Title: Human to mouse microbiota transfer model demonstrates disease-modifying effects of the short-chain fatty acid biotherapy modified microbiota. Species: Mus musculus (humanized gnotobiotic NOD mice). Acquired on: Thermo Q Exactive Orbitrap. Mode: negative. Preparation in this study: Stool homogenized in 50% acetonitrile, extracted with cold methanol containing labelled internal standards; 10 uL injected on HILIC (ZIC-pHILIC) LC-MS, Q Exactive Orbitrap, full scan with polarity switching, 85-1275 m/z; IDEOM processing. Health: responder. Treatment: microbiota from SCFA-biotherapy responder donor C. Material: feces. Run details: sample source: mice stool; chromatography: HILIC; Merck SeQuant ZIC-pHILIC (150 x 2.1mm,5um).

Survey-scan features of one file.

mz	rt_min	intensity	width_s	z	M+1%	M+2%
353.049	6.11	3.7e5	32	-	-	-
161.045	6.11	3.6e5	31	-	-	-
315.144	6.11	3.2e5	30	-	-	-
91.022	6.11	2.9e5	32	-	-	-
168.067	6.11	2.8e5	33	-	-	-
273.078	6.11	2.7e5	15	-	-	-
190.054	6.12	1.3e6	76	-	-	-
112.994	6.12	3.4e5	4	-	-	-
327.107	6.12	3.1e5	11	-	-	-
281.114	6.12	3.0e5	8	-	-	-
154.051	6.12	2.9e5	29	-	-	-
246.099	6.12	2.6e5	23	-	-	-
207.066	6.12	2.5e5	23	-	-	-
267.123	6.12	2.5e5	16	-	-	-
123.045	6.14	4.8e5	37	-	-	-
87.009	6.14	3.1e5	44	-	-	-
215.048	6.15	2.1e6	28	-	-	-
254.054	6.15	4.2e5	60	-	-	-
187.097	6.15	2.8e5	11	-	-	-
403.172	6.15	2.7e5	5	-	-	-
343.102	6.17	4.2e5	49	-	-	-
363.130	6.17	3.3e5	14	-	-	-
347.135	6.17	3.2e5	18	-	-	-
265.119	6.17	2.8e5	18	-	-	-
380.134	6.18	3.8e5	81	-	-	-
188.093	6.18	3.2e5	68	-	-	-
194.049	6.20	1.4e6	31	-	-	-
242.066	6.24	6.8e5	43	-	-	-
290.637	6.33	6.1e5	49	-	-	-
144.975	6.35	1.1e6	133	-	-	-
100.985	6.39	2.4e6	143	-	-	-
87.045	6.41	2.0e6	23	-	-	-
282.138	6.46	1.6e6	37	-	-	-
290.136	6.46	1.6e6	46	-	-	-
87.045	6.47	1.9e6	5	-	-	-
282.640	6.50	6.0e5	39	-	-	-
106.041	6.81	1.0e6	5	-	-	-
122.967	6.81	5.6e5	70	-	-	-
87.045	6.82	2.6e6	23	-	-	-
184.968	6.85	4.7e5	73	-	-	-
228.932	6.88	2.5e5	55	-	-	-
106.041	6.95	1.3e6	4	-	-	-
376.997	6.98	5.5e5	25	-	-	-
166.957	6.98	4.0e5	75	-	-	-
245.565	7.01	2.7e5	24	-	-	-
87.045	7.07	3.0e6	15	-	-	-
188.939	7.07	5.4e5	61	-	-	-
108.996	7.07	4.8e5	79	-	-	-
536.265	7.16	3.5e5	30	-	-	-
410.230	7.21	2.9e5	28	-	-	-
516.285	7.22	7.1e5	34	1	27	-
191.002	7.22	4.5e5	82	-	-	-
465.302	7.24	3.6e5	80	-	-	-
515.327	7.27	3.0e5	19	-	-	-
295.657	7.31	4.8e5	26	-	-	-
154.981	7.31	3.6e5	28	-	-	-
177.092	7.31	2.6e5	45	-	-	-
313.108	7.33	4.0e5	35	-	-	-
147.067	7.34	2.8e5	6	-	-	-
99.020	7.34	2.7e5	6	-	-	-
302.599	7.34	2.7e5	31	-	-	-
202.072	7.34	2.6e5	22	-	-	-
107.036	7.36	1.1e6	5	-	-	-
109.041	7.36	8.5e5	5	-	-	-
145.051	7.36	6.0e5	11	-	-	-
132.056	7.36	4.8e5	7	-	-	-
123.056	7.36	3.5e5	16	-	-	-
157.051	7.36	3.2e5	11	-	-	-
120.057	7.36	3.1e5	9	-	-	-
122.025	7.36	3.1e5	37	-	-	-
163.062	7.36	3.0e5	7	-	-	-
283.120	7.37	5.9e5	17	-	-	-
221.154	7.37	3.8e5	25	-	-	-
150.989	7.37	3.2e5	61	-	-	-
234.611	7.37	3.1e5	5	-	-	-
172.061	7.39	3.2e5	93	-	-	-
194.997	7.42	3.4e5	21	-	-	-
289.111	7.43	5.0e5	9	-	-	-
113.035	7.43	3.4e5	48	-	-	-
267.030	7.45	7.5e5	20	-	-	-
281.129	7.45	6.8e5	12	-	-	-
429.261	7.45	3.2e5	5	-	-	-
269.030	7.45	2.9e5	7	-	-	-
531.299	7.46	1.5e6	19	1	36	21
491.261	7.46	6.6e5	6	-	-	-
199.170	7.46	4.9e5	30	-	-	-
229.155	7.46	4.7e5	8	-	-	-
317.152	7.46	3.0e5	5	-	-	-
376.996	7.48	6.3e5	10	-	-	-
157.123	7.48	4.9e5	36	-	-	-
294.649	7.48	3.1e5	10	-	-	-
106.041	7.49	2.8e6	4	-	-	-
298.133	7.49	1.7e6	12	2	37	-
499.306	7.49	1.6e6	14	-	-	-
498.289	7.49	8.4e5	15	-	-	-
941.508	7.49	7.9e5	9	-	-	-
284.647	7.51	1.9e6	19	-	-	-
425.290	7.51	1.4e6	6	-	-	-
204.091	7.51	1.4e6	5	-	-	-
234.109	7.51	1.3e6	11	-	-	-
589.302	7.51	1.1e6	15	-	-	-
232.060	7.51	1.0e6	5	-	-	-
143.107	7.51	1.0e6	31	-	-	-
214.094	7.51	9.9e5	5	-	-	-
613.256	7.51	9.5e5	5	-	-	-
446.157	7.51	9.3e5	5	-	-	-
301.144	7.51	8.6e5	10	-	-	-
292.997	7.51	8.6e5	5	-	-	-
219.602	7.51	7.9e5	5	-	-	-
485.327	7.51	7.9e5	13	-	-	-
591.317	7.51	7.8e5	26	-	-	-
170.975	7.51	7.4e5	6	-	-	-
815.567	7.51	6.3e5	4	-	-	-
239.140	7.51	3.8e5	18	-	-	-
227.201	7.52	2.2e6	58	-	-	-
471.241	7.52	1.8e6	6	-	-	-
116.934	7.52	1.8e6	11	-	-	-
256.065	7.52	1.2e6	5	-	-	-
273.171	7.52	1.1e6	5	-	-	-
199.088	7.52	8.9e5	5	-	-	-
284.101	7.52	7.6e5	5	-	-	-
410.289	7.52	7.2e5	7	-	-	-
87.672	7.52	5.6e5	5	-	-	-
522.245	7.52	5.4e5	5	-	-	-
330.134	7.52	4.5e5	5	-	-	-
295.130	7.54	1.2e6	5	-	-	-
581.278	7.54	1.0e6	6	-	-	-
269.103	7.54	8.6e5	5	-	-	-
137.024	7.54	6.9e5	5	-	-	-
91.022	7.54	5.9e5	6	-	-	-
209.012	7.54	5.7e5	5	-	-	-
481.316	7.54	5.5e5	5	-	-	-
503.335	7.55	2.6e6	13	-	-	-
123.902	7.55	1.6e6	14	-	-	-
403.097	7.55	1.5e6	4	-	-	-
580.324	7.55	7.9e5	6	-	-	-
275.131	7.55	7.8e5	6	-	-	-
251.161	7.57	2.6e6	10	-	-	-
171.102	7.59	2.9e6	12	-	-	-
556.325	7.59	2.2e6	5	-	-	-
277.122	7.59	2.2e6	7	-	-	-
290.103	7.60	2.9e6	8	-	-	-
300.108	7.60	2.9e6	9	-	-	-
250.122	7.60	2.7e6	7	-	-	-
170.082	7.60	2.4e6	9	-	-	-
244.082	7.60	2.3e6	11	-	-	-
351.038	7.60	2.2e6	8	-	-	-
211.081	7.60	2.2e6	9	-	-	-
266.103	7.60	2.0e6	4	-	-	-
235.061	7.60	1.9e6	10	-	-	-
394.114	7.60	1.9e6	4	-	-	-
154.087	7.60	1.5e6	7	-	-	-
92.066	7.60	1.5e6	8	-	-	-
348.109	7.60	1.5e6	8	-	-	-
151.040	7.62	3.0e6	10	-	-	-
316.083	7.62	2.9e6	8	-	-	-
261.113	7.62	2.8e6	10	-	-	-
478.293	7.62	2.7e6	6	-	-	-
216.078	7.62	2.5e6	7	-	-	-
180.066	7.62	2.5e6	8	-	-	-
223.108	7.62	2.5e6	9	-	-	-
340.103	7.62	2.3e6	8	-	-	-
273.099	7.62	2.3e6	7	-	-	-
393.167	7.62	2.3e6	9	-	-	-
195.086	7.62	2.2e6	8	-	-	-
338.124	7.62	2.2e6	8	-	-	-
154.051	7.62	2.0e6	5	-	-	-
486.224	7.62	1.9e6	4	-	-	-
217.108	7.62	1.9e6	13	-	-	-
504.177	7.62	1.9e6	9	-	-	-
512.268	7.62	1.8e6	7	-	-	-
225.111	7.62	1.8e6	9	-	-	-
323.161	7.62	1.6e6	11	-	-	-
349.093	7.62	1.6e6	12	-	-	-
169.050	7.63	3.0e6	9	-	-	-
280.082	7.63	2.9e6	6	-	-	-
119.017	7.63	2.8e6	6	-	-	-
294.148	7.63	2.7e6	5	-	-	-
345.098	7.63	2.7e6	14	-	-	-
255.124	7.63	2.7e6	9	-	-	-
367.248	7.63	2.7e6	9	-	-	-
225.077	7.63	2.6e6	9	-	-	-
182.082	7.63	2.6e6	5	-	-	-
343.082	7.63	2.6e6	8	-	-	-
366.118	7.63	2.6e6	7	-	-	-
171.066	7.63	2.6e6	10	-	-	-
235.619	7.63	2.5e6	7	-	-	-
436.283	7.63	2.5e6	6	-	-	-
355.102	7.63	2.5e6	8	-	-	-
227.104	7.63	2.4e6	8	-	-	-
306.098	7.63	2.4e6	8	-	-	-
466.292	7.63	2.4e6	7	-	-	-
322.093	7.63	2.4e6	7	-	-	-
320.114	7.63	2.4e6	7	-	-	-
528.263	7.63	2.4e6	5	-	-	-
255.018	7.63	2.4e6	12	-	-	-
277.072	7.63	2.3e6	14	-	-	-
367.102	7.63	2.3e6	10	-	-	-
246.099	7.63	2.3e6	8	-	-	-
226.108	7.63	2.2e6	9	-	-	-
134.047	7.63	2.2e6	5	-	-	-
327.217	7.63	2.1e6	5	-	-	-
272.637	7.63	2.1e6	7	-	-	-
192.066	7.63	2.1e6	6	-	-	-
251.614	7.63	2.1e6	9	-	-	-
377.136	7.63	2.1e6	6	-	-	-
353.087	7.63	2.0e6	8	-	-	-
183.066	7.63	2.0e6	9	-	-	-
306.157	7.63	2.0e6	9	-	-	-
546.274	7.63	2.0e6	7	-	-	-
350.124	7.63	1.9e6	9	-	-	-
353.172	7.63	1.9e6	10	-	-	-
143.035	7.63	1.9e6	8	-	-	-
265.119	7.63	1.8e6	6	-	-	-
221.083	7.63	1.7e6	11	-	-	-
172.098	7.63	1.7e6	5	-	-	-
87.008	7.63	1.7e6	8	-	-	-
280.119	7.63	1.5e6	6	-	-	-
299.150	7.63	1.5e6	5	-	-	-
295.082	7.65	2.9e6	10	-	-	-
423.176	7.65	2.9e6	11	-	-	-
292.083	7.65	2.9e6	9	-	-	-
308.114	7.65	2.9e6	8	-	-	-
422.264	7.65	2.8e6	8	-	-	-
293.150	7.65	2.6e6	7	-	-	-
200.092	7.65	2.6e6	12	-	-	-
212.092	7.65	2.6e6	8	-	-	-
247.082	7.65	2.5e6	5	-	-	-
303.072	7.65	2.5e6	7	-	-	-
182.046	7.65	2.4e6	9	-	-	-
322.129	7.65	2.4e6	5	-	-	-
312.108	7.65	2.4e6	11	-	-	-
202.017	7.65	2.3e6	6	-	-	-
209.045	7.65	2.3e6	9	-	-	-
153.056	7.65	2.2e6	9	-	-	-
208.061	7.65	2.1e6	9	-	-	-
266.067	7.65	2.1e6	9	-	-	-
321.145	7.65	2.1e6	6	-	-	-
215.092	7.65	2.1e6	7	-	-	-
222.077	7.65	2.1e6	6	-	-	-
207.067	7.65	2.1e6	8	-	-	-
411.237	7.65	2.0e6	6	-	-	-
222.593	7.65	2.0e6	6	-	-	-
201.114	7.65	2.0e6	7	-	-	-
409.222	7.65	1.9e6	6	-	-	-
128.035	7.65	1.9e6	11	-	-	-
235.152	7.65	1.9e6	7	-	-	-
209.082	7.65	1.9e6	8	-	-	-
96.960	7.65	1.9e6	7	-	-	-
265.071	7.65	1.8e6	8	-	-	-
246.044	7.65	1.8e6	10	-	-	-
365.135	7.65	1.8e6	8	-	-	-
526.365	7.65	1.7e6	9	-	-	-
195.077	7.65	1.7e6	10	-	-	-
237.077	7.65	1.7e6	9	-	-	-
139.040	7.65	1.5e6	10	-	-	-
155.035	7.65	1.5e6	9	-	-	-
131.035	7.65	1.3e6	7	-	-	-
247.118	7.66	2.9e6	12	-	-	-
228.051	7.66	2.7e6	8	-	-	-
343.102	7.66	2.7e6	8	-	-	-
592.224	7.66	2.5e6	11	-	-	-
124.040	7.66	2.5e6	10	-	-	-
547.276	7.66	2.5e6	7	-	-	-
336.108	7.66	2.4e6	8	-	-	-
225.088	7.66	2.4e6	7	-	-	-
256.082	7.66	2.4e6	13	-	-	-
159.030	7.66	2.3e6	10	-	-	-
255.051	7.66	2.2e6	8	-	-	-
211.072	7.66	2.2e6	14	-	-	-
289.092	7.66	2.2e6	11	-	-	-
126.056	7.66	2.1e6	7	-	-	-
167.035	7.66	2.1e6	7	-	-	-
118.059	7.66	2.0e6	10	-	-	-
339.156	7.66	1.9e6	10	-	-	-
141.019	7.66	1.9e6	12	-	-	-
115.040	7.66	1.8e6	8	-	-	-
309.097	7.66	1.8e6	9	-	-	-
376.103	7.66	1.6e6	5	-	-	-
313.092	7.66	1.6e6	10	-	-	-
396.128	7.66	1.6e6	5	-	-	-
189.077	7.66	1.6e6	7	-	-	-
227.138	7.66	1.5e6	10	-	-	-
276.088	7.66	1.4e6	10	-	-	-
197.093	7.66	1.4e6	10	-	-	-
195.032	7.66	1.3e6	9	-	-	-
145.050	7.66	1.3e6	17	-	-	-
181.050	7.68	3.0e6	16	-	-	-
176.036	7.68	2.7e6	11	-	-	-
341.087	7.68	2.6e6	10	-	-	-
240.088	7.68	2.6e6	11	-	-	-
207.086	7.68	2.4e6	13	-	-	-
175.061	7.68	2.3e6	9	-	-	-
221.012	7.68	2.3e6	13	-	-	-
210.041	7.68	2.3e6	9	-	-	-
235.028	7.68	2.2e6	15	-	-	-
229.108	7.68	1.9e6	14	-	-	-
174.097	7.68	1.8e6	9	-	-	-
597.240	7.68	1.7e6	10	-	-	-
338.088	7.68	1.4e6	5	-	-	-
213.040	7.69	2.8e6	12	-	-	-
168.067	7.69	2.7e6	10	-	-	-
269.092	7.69	2.6e6	9	-	-	-
214.108	7.69	2.3e6	12	-	-	-
144.066	7.69	2.0e6	15	-	-	-
170.046	7.69	1.3e6	8	-	-	-
123.045	7.69	1.3e6	5	-	-	-
200.056	7.69	1.2e6	5	-	-	-
171.030	7.71	2.4e6	16	-	-	-
212.056	7.71	2.3e6	44	-	-	-
319.074	7.71	1.5e6	7	-	-	-
183.030	7.71	1.2e6	7	-	-	-
245.103	7.71	1.1e6	5	-	-	-
218.066	7.71	8.2e5	4	-	-	-
178.026	7.72	1.1e6	6	-	-	-
219.123	7.72	9.3e5	11	-	-	-
368.135	7.72	7.8e5	5	-	-	-
310.129	7.72	7.2e5	13	-	-	-
549.237	7.74	1.9e6	8	-	-	-
265.108	7.74	1.7e6	12	-	-	-
354.118	7.74	6.6e5	9	-	-	-
150.056	7.75	4.6e5	11	-	-	-
166.014	7.77	1.2e6	9	-	-	-
134.037	7.77	9.5e5	7	-	-	-
283.025	7.77	3.9e5	5	-	-	-
134.061	7.78	1.8e6	10	-	-	-
210.992	7.78	7.6e5	6	-	-	-
550.239	7.78	5.7e5	5	-	-	-
274.130	7.78	4.2e5	8	-	-	-
194.054	7.80	2.4e6	9	-	-	-
190.018	7.80	2.0e6	14	-	-	-
363.128	7.80	1.3e6	14	-	-	-
233.104	7.80	1.1e6	11	-	-	-
315.108	7.80	1.0e6	17	-	-	-
289.060	7.80	6.3e5	6	-	-	-
191.082	7.80	5.1e5	8	-	-	-
373.129	7.80	4.8e5	7	-	-	-
188.129	7.80	4.7e5	23	-	-	-
249.088	7.81	2.2e6	18	-	-	-
228.033	7.81	6.8e5	16	-	-	-
256.094	7.81	5.4e5	11	-	-	-
184.044	7.81	4.5e5	15	-	-	-
217.601	7.81	4.4e5	5	-	-	-
157.069	7.81	4.2e5	6	-	-	-
356.134	7.81	4.1e5	8	-	-	-
350.088	7.83	1.7e6	24	-	-	-
245.058	7.83	1.6e6	14	-	-	-
183.077	7.83	4.9e5	12	-	-	-
277.120	7.83	4.4e5	15	-	-	-
226.018	7.83	4.3e5	6	-	-	-
321.028	7.83	3.5e5	6	-	-	-
181.069	7.84	1.0e6	17	-	-	-
280.236	7.84	9.0e5	102	-	-	-
137.035	7.84	6.5e5	8	-	-	-
417.082	7.84	4.3e5	6	-	-	-
356.098	7.84	4.2e5	9	-	-	-
189.056	7.86	5.8e5	14	-	-	-
289.609	7.86	5.1e5	12	-	-	-
111.045	7.86	4.3e5	15	-	-	-
270.047	7.86	3.9e5	11	-	-	-
207.077	7.86	3.8e5	16	-	-	-
403.148	7.86	3.4e5	9	-	-	-
288.059	7.87	2.8e6	24	-	-	-
165.041	7.87	1.9e6	11	-	-	-
138.019	7.87	9.6e5	14	-	-	-
203.035	7.87	6.2e5	9	-	-	-
436.208	7.87	5.0e5	13	-	-	-
218.012	7.87	5.0e5	8	-	-	-
140.071	7.87	4.4e5	11	-	-	-
197.012	7.87	4.3e5	7	-	-	-
158.046	7.87	4.0e5	6	-	-	-
188.093	7.89	1.9e6	31	-	-	-
125.900	7.89	1.0e6	143	-	-	-
247.544	7.89	7.8e5	13	-	-	-
234.088	7.89	7.2e5	18	-	-	-
267.146	7.89	6.0e5	21	-	-	-
256.236	7.89	5.8e5	84	-	-	-
204.088	7.89	4.0e5	5	-	-	-
168.078	7.89	3.8e5	7	-	-	-
185.082	7.89	3.4e5	7	-	-	-
129.056	7.90	2.3e6	14	-	-	-
349.152	7.90	1.8e6	16	-	-	-
187.038	7.90	1.3e6	10	-	-	-
282.252	7.90	6.6e5	51	-	-	-
130.087	7.90	5.0e5	16	-	-	-
248.093	7.90	5.0e5	10	-	-	-
296.077	7.90	4.6e5	14	-	-	-
207.588	7.90	4.2e5	14	-	-	-
286.129	7.90	3.5e5	13	-	-	-
465.235	7.90	3.5e5	13	-	-	-
233.045	7.90	3.5e5	5	-	-	-
339.072	7.90	3.1e5	5	-	-	-
227.201	7.92	7.8e5	130	-	-	-
453.214	7.92	5.3e5	12	-	-	-
89.024	7.92	5.1e5	16	-	-	-
195.041	7.92	4.0e5	10	-	-	-
165.074	7.93	1.6e6	8	-	-	-
251.103	7.93	6.7e5	20	-	-	-
323.124	7.93	6.7e5	28	-	-	-
165.032	7.95	1.8e6	5	-	-	-
